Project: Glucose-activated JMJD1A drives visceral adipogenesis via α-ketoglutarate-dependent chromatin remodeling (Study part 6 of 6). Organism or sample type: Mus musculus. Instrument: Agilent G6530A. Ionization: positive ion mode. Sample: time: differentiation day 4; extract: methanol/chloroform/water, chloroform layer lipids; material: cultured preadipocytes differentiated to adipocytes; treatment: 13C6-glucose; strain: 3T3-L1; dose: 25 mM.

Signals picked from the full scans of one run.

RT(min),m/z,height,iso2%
10.98,812.610,1.1e4,-
11.01,744.561,8.2e4,-
11.05,744.575,8.5e4,-
11.05,780.618,2.6e3,48
11.06,774.605,1.8e5,11
11.09,798.602,1.5e3,-
11.10,836.616,8.9e3,13
11.10,521.455,4.8e3,-
11.12,792.555,1.5e4,-
11.12,794.579,2.9e3,-
11.20,582.511,2.2e4,12
11.20,585.518,9.8e3,17
11.20,311.257,2.6e3,14
11.21,746.608,1.6e5,5
11.21,314.266,1.4e3,22
11.23,768.557,1.0e5,-
11.23,801.617,2.6e3,-
11.28,770.583,1.0e4,-
11.28,800.617,5.2e3,-
11.33,759.641,3.1e4,-
11.34,812.618,1.9e4,9
11.34,760.631,1.3e4,-
11.34,761.618,2.4e3,-
11.34,738.545,1.6e3,-
11.35,770.604,1.4e4,-
11.36,732.553,9.1e3,-
11.37,776.569,1.5e3,-
11.40,762.601,5.9e4,8
11.40,537.534,3.7e4,4
11.40,547.470,9.0e3,13
11.41,794.578,1.0e4,-
11.41,550.481,3.4e3,15
11.45,796.612,3.3e3,-
11.49,772.624,1.8e4,-
11.49,726.543,1.3e4,-
11.49,786.627,1.9e3,-
11.51,702.547,7.3e4,6
11.56,570.509,2.6e3,26
11.57,822.649,2.5e3,-
11.57,573.517,1.3e3,-
11.58,795.607,1.4e3,-
11.61,794.623,3.0e3,-
11.65,752.558,9.4e3,-
11.66,770.577,3.0e3,-
11.66,795.626,1.5e3,-
11.73,788.623,1.2e6,10
11.73,1576.222,7.8e3,40
11.74,812.619,7.6e3,-
11.74,452.482,1.6e3,9
11.79,728.559,2.2e4,8
11.79,796.628,2.4e3,-
11.82,785.653,9.6e3,10
11.82,535.471,2.0e3,17
11.86,776.564,6.4e3,-
11.87,811.670,3.6e4,9
11.88,838.629,2.2e3,-
11.93,815.633,7.4e3,-
11.93,778.574,3.1e3,-
11.96,814.633,2.0e4,-
11.96,610.504,1.6e3,-
11.97,171.149,2.5e3,-
11.97,558.509,2.5e3,-
12.04,752.559,2.4e4,-
12.10,746.570,9.4e4,5
12.14,770.571,6.3e3,15
12.18,799.664,3.7e3,-
12.23,523.471,5.2e3,11
12.25,778.574,6.0e3,-
12.25,796.586,4.0e3,-
12.26,796.593,3.9e3,-
12.34,589.541,1.7e3,-
12.34,593.554,1.3e3,-
12.35,313.272,2.1e3,-
12.36,311.257,1.6e3,-
12.36,590.543,1.4e3,-
12.37,584.523,2.2e4,11
12.37,587.533,5.7e3,-
12.37,591.547,1.5e3,-
12.39,598.504,4.6e3,14
12.44,494.564,6.9e3,-
12.48,802.630,1.5e3,-
12.58,772.614,2.2e3,-
12.62,627.528,1.6e3,-
12.64,754.572,6.2e3,15
12.64,552.496,3.9e3,20
12.65,549.489,1.7e4,10
12.72,774.633,2.4e3,-
12.73,613.548,3.7e3,20
12.76,610.541,6.8e3,23
12.81,624.519,1.5e4,11
12.93,787.670,3.8e4,7
12.99,813.689,1.9e5,6
13.00,575.502,2.5e3,-
13.02,565.569,4.6e4,5
13.03,663.459,2.1e5,4
13.03,708.510,3.4e3,10
13.04,730.572,1.3e4,-
13.06,754.572,4.9e3,-
13.07,537.487,2.9e3,21
13.10,816.651,7.9e3,-
13.11,732.579,2.2e3,-
13.12,598.539,2.5e3,28
13.13,481.516,8.0e3,-
13.13,780.590,3.7e3,-
13.14,612.523,1.9e4,-
13.14,614.527,1.8e3,-
13.14,615.531,1.8e3,-
13.17,798.600,2.9e3,-
13.18,817.650,3.4e3,10
13.18,279.162,1.8e3,-
13.19,756.588,2.7e3,-
13.20,480.515,3.3e4,-
13.22,813.686,8.3e4,9
13.22,563.502,2.4e3,18
13.25,842.661,6.1e3,16
13.25,766.653,2.2e3,15
13.27,784.662,4.0e3,13
13.27,645.558,2.0e3,-
13.28,638.536,8.8e4,7
13.28,586.542,1.7e4,10
13.28,641.547,1.4e4,26
13.28,313.272,6.7e3,6
13.28,810.681,4.1e3,18
13.28,589.547,3.4e3,-
13.28,647.566,2.0e3,59
13.28,316.282,1.9e3,-
13.29,792.669,2.2e3,18
13.30,600.522,2.0e4,8
13.31,801.684,1.1e4,10
13.31,827.684,1.4e3,-
13.32,391.283,2.5e4,-
13.32,279.159,2.4e3,-
13.32,576.571,2.0e3,-
13.32,594.575,1.4e3,-
13.34,551.506,4.1e4,8
13.34,554.512,3.7e3,-
13.34,556.520,1.3e3,-
13.37,612.555,3.5e4,11
13.37,615.564,1.0e4,22
13.37,339.288,1.9e3,-
13.37,619.577,1.5e3,-
13.37,621.587,1.4e3,58
13.37,595.530,1.3e3,15
13.39,626.541,4.7e5,6
13.39,522.597,2.4e4,5
13.39,631.551,7.5e3,57
13.39,635.563,3.3e3,82
13.40,494.531,1.9e4,5
13.40,782.606,4.9e3,-
13.40,808.622,1.8e3,-
13.42,577.521,1.3e4,11
13.42,638.569,9.1e3,22
13.42,641.576,4.1e3,19
13.42,580.527,2.5e3,30
13.43,602.587,4.0e3,-
13.43,620.595,3.2e3,25
13.43,603.575,1.7e3,-
13.43,802.667,1.6e3,-
13.44,850.631,1.3e3,-
13.45,652.554,8.0e5,8
13.45,657.571,2.3e4,41
13.45,646.611,9.2e3,14
13.45,661.580,5.1e3,-
13.45,679.561,3.5e3,-
13.45,665.588,2.6e3,-
13.45,664.575,2.1e3,-
13.45,666.582,2.1e3,-
13.45,667.589,1.6e3,-
13.46,680.576,4.4e3,16
13.46,630.604,1.5e3,-
13.48,662.576,4.5e3,-
13.48,663.582,4.5e3,-
13.48,828.684,1.3e3,-
13.49,815.703,1.8e5,6
13.49,614.537,2.2e4,7
13.49,758.603,4.2e3,37
13.49,427.377,3.6e3,-
13.49,818.699,1.6e3,-
13.50,593.597,2.5e4,6
13.51,425.361,6.2e3,-
13.51,726.565,1.3e3,-
13.52,784.619,2.3e3,34
13.53,1345.911,1.8e3,37
13.55,640.555,3.2e5,6
13.55,547.470,3.8e4,-
13.55,645.569,5.9e3,-
13.55,647.575,4.3e3,76
13.55,552.582,2.9e3,-
13.55,651.587,2.3e3,-
13.56,508.549,5.0e5,3
13.56,1016.080,7.8e3,17
13.56,870.694,3.0e3,16
13.58,812.697,1.3e4,11
13.58,794.686,6.0e3,-
13.58,818.710,1.3e3,-
13.59,548.496,2.4e4,6
13.59,844.680,1.1e4,18
13.59,678.568,4.2e3,-
13.59,475.414,2.1e3,-
13.59,419.348,1.4e3,-
